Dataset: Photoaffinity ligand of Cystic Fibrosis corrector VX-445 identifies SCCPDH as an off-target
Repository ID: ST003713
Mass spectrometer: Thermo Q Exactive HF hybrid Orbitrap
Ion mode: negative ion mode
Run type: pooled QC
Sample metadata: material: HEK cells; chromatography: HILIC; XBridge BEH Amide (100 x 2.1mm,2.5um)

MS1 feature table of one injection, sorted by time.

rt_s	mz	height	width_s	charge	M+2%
168	190.060	4.5e4	9	-	-
168	837.544	2.6e4	15	-	-
169	305.003	3.5e4	99	-	-
169	473.005	3.4e4	49	-	-
169	188.061	1.6e5	10	-	-
169	428.999	2.7e4	22	-	-
170	264.991	3.0e4	31	-	-
170	287.013	2.7e4	14	-	-
170	140.986	4.4e4	13	-	-
170	807.504	2.7e4	16	-	-
171	235.000	2.6e4	6	-	-
171	89.021	1.1e5	4	-	-
171	337.011	3.4e4	41	-	-
171	191.073	2.7e4	7	-	-
172	186.922	2.9e4	17	-	-
172	106.040	8.5e4	1	-	-
174	132.867	2.3e5	7	-	-
174	106.040	8.9e4	1	-	-
174	187.860	8.0e4	20	-	-
175	313.052	3.4e4	18	-	-
176	178.920	8.4e4	29	-	-
176	141.867	3.3e4	17	-	-
176	526.165	2.7e4	7	-	-
177	189.858	5.6e4	19	-	-
178	189.033	1.9e5	6	-	-
178	155.046	5.0e4	5	-	-
178	301.047	3.2e4	5	-	-
179	162.022	4.4e4	6	-	-
179	106.041	1.0e5	1	-	-
180	174.001	4.9e4	24	-	-
181	265.083	9.8e4	5	-	-
181	170.833	2.5e4	11	-	-
181	164.835	7.9e4	24	-	-
182	160.061	1.7e5	5	-	-
184	135.031	8.8e4	13	-	-
184	180.917	2.9e4	25	-	-
185	146.982	3.9e4	23	-	-
185	192.033	2.9e4	7	-	-
186	90.028	1.8e5	17	-	-
187	132.867	2.2e5	10	-	-
187	306.058	9.4e4	15	-	-
188	289.068	5.9e4	14	-	-
189	116.928	8.8e4	77	-	-
189	89.021	4.2e4	5	-	-
189	106.040	1.5e5	1	-	-
190	334.098	3.5e4	12	-	-
191	279.039	1.8e5	14	-	-
191	157.011	9.9e4	31	-	-
191	281.036	6.0e4	13	-	-
191	162.041	5.1e4	14	-	-
191	333.094	2.3e5	12	-	-
191	313.099	5.7e4	13	-	-
192	243.062	2.1e5	13	-	-
192	357.125	4.1e4	10	-	-
193	106.040	6.8e4	1	-	-
194	357.055	5.7e4	14	-	-
195	302.066	1.7e5	17	-	-
195	304.063	6.0e4	16	-	-
195	266.090	2.9e4	16	-	-
195	106.041	1.1e5	1	-	-
196	380.082	3.3e4	15	-	-
197	199.022	1.4e5	14	1	-
198	331.078	1.1e5	5	-	-
198	175.024	4.0e4	5	-	-
199	230.960	4.1e4	11	-	-
199	154.996	4.5e4	14	-	-
199	354.106	1.9e5	8	1	-
199	227.937	2.8e4	10	-	-
200	171.946	4.5e4	56	-	-
200	329.085	6.2e4	17	-	-
200	201.088	4.4e4	5	-	-
200	171.986	3.1e4	14	-	-
200	88.012	6.3e4	9	-	-
200	144.967	2.9e4	12	-	-
201	197.006	1.3e5	10	-	-
203	200.986	3.9e4	5	-	-
204	151.025	1.8e5	13	-	-
205	371.086	3.0e4	5	-	-
205	75.009	7.6e4	17	-	-
207	106.041	5.7e4	1	-	-
209	106.040	7.9e4	1	-	-
212	114.030	2.6e4	12	-	-
215	157.036	2.2e5	13	-	-
217	106.041	1.0e5	1	-	-
220	146.965	4.3e4	36	-	-
220	173.045	8.9e4	7	1	-
221	146.982	3.5e4	21	-	-
222	106.041	6.4e4	1	-	-
223	119.034	2.6e4	4	-	-
223	106.041	6.3e4	1	-	-
226	307.112	5.5e4	11	-	-
229	292.987	2.7e4	26	-	-
230	116.035	3.5e4	6	-	-
230	106.041	5.0e4	1	-	-
230	157.011	1.5e5	28	-	-
231	201.038	1.9e5	17	1	-
231	245.114	3.1e4	6	-	-
231	174.001	1.1e5	15	-	-
231	195.051	2.6e4	7	-	-
232	94.981	1.0e5	10	-	-
232	180.972	3.4e4	10	-	-
232	146.923	3.1e4	40	-	-
232	194.103	1.8e5	11	1	-
232	347.121	3.3e4	8	-	-
232	129.975	2.8e4	8	-	-
232	187.041	2.8e4	13	-	-
233	405.000	2.6e4	92	-	-
233	281.005	2.9e4	27	-	-
233	257.089	2.6e4	11	-	-
233	224.999	3.9e4	20	-	-
234	192.928	4.1e4	24	-	-
234	295.001	2.6e4	23	-	-
234	190.928	1.9e5	21	-	-
234	326.903	3.2e4	13	-	-
234	189.931	3.5e4	23	-	-
235	250.995	4.1e4	42	-	-
235	214.993	3.2e4	21	-	-
235	248.999	2.8e4	20	-	-
235	529.031	2.6e4	17	-	-
235	106.040	4.7e4	1	-	-
235	175.024	3.4e4	6	-	-
235	236.999	2.9e4	17	-	-
236	230.988	3.0e4	21	-	-
236	205.009	3.0e4	29	-	-
236	258.916	2.9e4	19	-	-
236	170.996	2.6e4	11	-	-
236	369.036	3.4e4	34	-	-
236	265.010	2.6e4	29	-	-
237	235.926	5.1e4	87	-	-
237	212.998	3.1e4	21	-	-
237	479.015	2.7e4	20	-	-
237	215.023	1.5e5	12	-	-
237	127.001	4.6e4	14	-	-
237	186.922	3.2e4	11	-	-
238	144.029	3.4e4	6	-	-
238	144.041	6.1e4	17	-	-
238	274.996	3.7e4	24	-	-
238	501.037	2.7e4	19	-	-
238	305.023	5.6e4	18	-	-
238	200.998	3.8e4	25	-	-
238	133.050	3.3e4	16	-	-
239	98.907	3.5e4	16	-	-
239	91.029	3.0e4	14	-	-
239	115.020	2.8e4	16	-	-
239	135.006	2.7e4	18	-	-
239	319.002	5.6e4	31	-	-
239	73.029	4.5e4	7	-	-
239	316.987	2.6e4	30	-	-
239	139.984	1.8e5	13	1	-
239	128.996	4.1e4	20	-	-
239	92.996	1.5e5	20	-	-
239	146.938	1.1e5	25	-	-
239	337.029	5.3e4	18	-	-
239	255.026	3.9e4	17	-	-
239	187.047	3.5e4	17	-	-
239	397.030	3.1e4	19	-	-
239	273.017	7.8e4	20	-	-
239	144.102	6.9e4	7	-	-
239	269.006	3.5e4	15	-	-
239	182.987	3.2e4	25	-	-
239	537.019	2.9e4	22	-	-
239	380.999	2.9e4	24	-	-
239	363.008	2.8e4	27	-	-
240	262.130	5.8e4	7	-	-
240	145.050	4.1e4	14	-	-
240	162.998	4.1e4	20	-	-
240	330.117	3.2e4	8	-	-
240	408.060	2.7e4	6	-	-
240	167.055	1.3e5	10	-	-
240	209.004	8.1e4	18	-	-
240	254.990	3.1e4	21	-	-
240	221.004	2.8e4	19	-	-
240	213.148	2.2e5	15	-	-
240	136.862	1.2e5	17	-	-
240	94.995	1.1e5	17	-	-
240	219.068	5.4e4	10	-	-
240	188.092	4.7e4	7	-	-
240	170.987	7.3e4	35	-	-
240	214.033	6.1e4	4	-	-
240	223.020	4.4e4	17	-	-
241	259.001	9.4e4	21	-	-
241	208.072	7.9e4	18	-	-
241	146.987	5.4e4	20	-	-
241	159.007	4.3e4	15	-	-
241	191.013	3.8e4	17	-	-
241	186.998	3.8e4	20	-	-
241	365.024	3.7e4	20	-	-
241	164.996	3.0e4	21	-	-
241	267.008	2.9e4	18	-	-
241	120.990	2.7e4	17	-	-
241	313.012	2.6e4	19	-	-
241	102.056	3.7e4	4	-	-
241	231.931	2.2e5	20	-	-
241	134.046	1.5e5	19	-	-
241	241.010	1.0e5	18	-	-
241	176.997	7.1e4	20	-	-
241	187.941	6.4e4	18	-	-
241	214.151	2.8e4	13	-	-
241	141.016	2.8e4	10	-	-
242	231.023	3.5e4	4	-	-
242	106.040	7.9e4	1	-	-
242	245.003	2.7e4	21	-	-
242	102.948	2.6e4	22	-	-
242	162.982	3.9e4	19	-	-
242	258.059	3.3e4	5	-	-
242	323.014	8.2e4	21	-	-
243	188.997	4.4e4	29	-	-
243	471.009	3.1e4	20	-	-
243	132.990	2.7e4	22	-	-
243	144.991	9.1e4	19	-	-
243	152.996	6.0e4	24	-	-
243	107.025	5.3e4	20	-	-
243	171.007	3.0e4	20	-	-
243	224.999	2.7e4	7	-	-
243	284.999	4.3e4	20	-	-
243	451.038	3.2e4	20	-	-
244	142.992	3.2e4	21	-	-
244	385.011	3.5e4	26	-	-
244	106.040	8.8e4	1	-	-
244	288.992	2.9e4	23	-	-
245	160.841	1.0e5	6	-	-
245	162.838	9.6e4	8	-	-
245	164.835	3.4e4	6	-	-
246	146.965	6.2e4	6	-	-
246	211.082	2.7e4	15	-	-
246	165.076	4.1e4	6	-	-
248	475.023	3.4e4	11	-	-
249	407.036	6.5e4	9	-	-
249	339.049	2.2e5	9	-	-
250	383.075	3.6e4	8	-	-
250	189.040	7.9e4	6	-	-
250	335.061	2.8e4	7	-	-
250	106.041	4.7e4	1	-	-
250	361.094	4.5e4	8	-	-
251	334.057	1.2e5	8	-	-
251	340.052	3.0e4	9	-	-
251	633.101	5.8e4	7	1	-
251	542.134	3.6e4	7	-	-
251	565.113	2.0e5	7	-	-
251	416.991	4.9e4	8	-	-
251	484.980	2.6e4	8	-	-
251	385.055	5.1e4	7	-	-
252	566.116	4.7e4	7	-	-
252	539.143	2.9e4	7	-	-
252	815.202	5.0e4	6	1	-
252	271.044	2.7e4	6	-	-
253	837.184	4.3e4	6	1	-
253	859.166	2.6e4	6	-	-
254	432.130	5.5e4	3	1	-
254	160.061	2.1e5	7	1	-
255	261.089	2.9e4	8	-	-
255	149.045	2.7e4	10	-	-
255	132.867	2.1e5	2	-	-
255	623.073	4.2e4	2	-	-
255	187.860	8.6e4	2	-	-
255	189.858	5.5e4	2	-	-
255	329.020	9.8e4	4	-	-
255	601.090	6.1e4	3	1	28
255	315.833	3.9e4	2	-	-
255	141.867	3.4e4	2	-	-
255	317.830	3.0e4	1	-	-
255	431.903	2.7e4	1	-	-
256	331.018	4.1e4	2	-	-
257	213.889	7.4e4	3	-	-
257	179.840	1.5e5	3	-	-
257	181.837	1.2e5	3	-	-
257	209.833	1.1e5	3	-	-
257	215.868	4.6e4	3	-	-
257	183.834	4.4e4	3	-	-
257	364.996	4.2e4	2	-	-
257	215.886	4.2e4	4	-	-
258	127.869	1.8e5	4	-	-
258	161.849	5.1e4	3	-	-
258	199.035	4.2e4	5	-	-
258	123.901	3.6e4	56	-	-
258	150.886	3.2e4	5	-	-
258	163.846	3.1e4	4	-	-
258	278.073	2.9e4	2	-	-
259	223.900	5.6e4	16	-	-
259	197.038	4.2e4	3	-	-
259	299.866	4.2e4	3	-	-
259	168.077	4.0e4	6	-	-
259	280.070	3.7e4	3	-	-
259	297.065	2.9e4	4	-	-
259	267.074	2.0e5	13	-	-
259	139.018	1.7e5	7	-	-
259	306.041	8.5e4	6	-	-
259	303.050	8.3e4	5	-	-
259	261.892	4.4e4	11	-	-
259	305.047	3.7e4	3	-	-
259	533.006	2.8e4	3	-	-
260	201.040	3.9e4	6	-	-
260	413.025	3.5e4	16	-	-
260	176.836	2.7e4	12	-	-
260	102.019	2.6e4	9	-	-
261	160.833	8.3e4	9	-	-
261	387.079	5.3e4	8	-	-
261	389.076	2.8e4	5	-	-
261	333.800	2.6e4	10	-	-
262	347.015	2.7e4	11	-	-
262	351.102	1.5e5	7	-	-
262	229.134	9.1e4	7	-	-
262	160.848	8.4e4	12	-	-
262	162.830	7.0e4	11	-	-
262	285.000	6.8e4	15	-	-
262	226.048	5.4e4	5	-	-
262	288.908	4.2e4	8	-	-
262	157.862	2.9e4	11	-	-
262	160.879	2.8e4	10	-	-
263	102.056	7.2e4	6	-	-
263	252.994	4.9e4	14	-	-
263	128.034	2.9e4	6	-	-
263	172.830	7.0e4	12	-	-
263	172.842	6.6e4	14	-	-
263	349.012	5.5e4	17	-	-
263	160.852	4.4e4	4	-	-
263	128.996	3.2e4	12	-	-
263	154.947	2.9e4	8	-	-
263	212.927	2.8e4	8	-	-
263	160.803	2.7e4	10	-	-
263	171.845	2.6e4	13	-	-
264	174.953	4.1e4	8	-	-
264	202.997	4.0e4	14	-	-
264	150.041	3.8e4	9	-	-
264	370.995	3.5e4	15	-	-
264	142.972	2.9e4	8	-	-
264	162.877	2.7e4	15	-	-
264	543.029	2.6e4	7	-	-
264	117.018	4.2e4	14	-	-
264	337.029	3.3e4	12	-	-
265	524.300	1.2e5	8	-	-
265	187.072	9.8e4	5	-	-
265	334.997	5.4e4	15	-	-
265	340.684	3.3e4	7	-	-
265	302.990	3.3e4	15	-	-
266	134.894	2.0e5	12	-	-
266	208.934	1.8e5	8	-	-
266	210.930	1.0e5	9	-	-
266	160.834	7.5e4	10	-	-
266	136.891	7.0e4	11	-	-
266	174.946	6.8e4	8	-	-
266	267.010	6.2e4	12	-	-
266	367.003	5.8e4	12	-	-
266	299.016	5.7e4	13	-	-
266	317.830	5.1e4	12	-	-
266	100.933	4.6e4	12	-	-
266	154.868	3.4e4	13	-	-
266	265.851	3.3e4	10	-	-
266	213.879	2.7e4	8	-	-
266	503.015	2.7e4	10	-	-
266	155.865	1.4e5	11	-	-
266	129.019	9.5e4	6	-	-
266	191.816	6.3e4	10	-	-
266	172.957	5.4e4	7	-	-
266	140.975	3.9e4	8	-	-
266	145.013	3.2e4	7	-	-
266	489.018	3.2e4	3	-	-
266	156.865	2.9e4	7	-	-
267	153.868	2.2e5	11	-	-
267	221.902	1.3e5	17	-	-
267	315.833	5.8e4	10	-	-
267	381.019	5.5e4	6	-	-
267	185.006	3.8e4	7	-	-
267	128.891	3.4e4	8	-	-
267	78.959	1.2e5	13	-	-
267	260.816	6.1e4	17	-	-
267	220.988	5.2e4	14	-	-
267	335.796	4.1e4	10	-	-
267	180.859	3.3e4	14	-	-
268	166.017	1.6e5	11	-	-
268	136.862	1.4e5	15	-	-
268	170.833	1.2e5	15	-	-
268	393.018	3.5e4	10	-	-
268	103.040	3.5e4	4	-	-
268	213.871	3.4e4	7	-	-
268	249.019	3.0e4	14	-	-
268	137.873	3.0e4	15	-	-
268	236.929	2.7e4	5	-	-
269	256.822	1.8e5	14	-	-
269	168.835	6.8e4	15	-	-
269	235.003	6.7e4	13	-	-
269	431.015	5.1e4	15	-	-
269	169.833	4.0e4	11	-	-
269	286.912	3.6e4	10	-	-
269	138.859	2.9e4	10	-	-
269	297.823	2.8e4	8	-	-
269	363.028	2.6e4	17	-	-
269	142.992	2.6e4	11	-	-
269	219.845	2.0e5	14	-	-
269	253.827	1.5e5	14	-	-
269	221.842	1.3e5	15	-	-
269	129.019	9.5e4	5	-	-
269	174.839	7.0e4	13	-	-
269	317.006	6.5e4	15	-	-
269	177.912	4.2e4	17	-	-
269	394.997	3.6e4	5	-	-
269	173.842	3.3e4	15	-	-
269	346.056	3.1e4	12	-	-
269	217.013	2.8e4	10	-	-
270	200.805	1.1e5	20	-	-
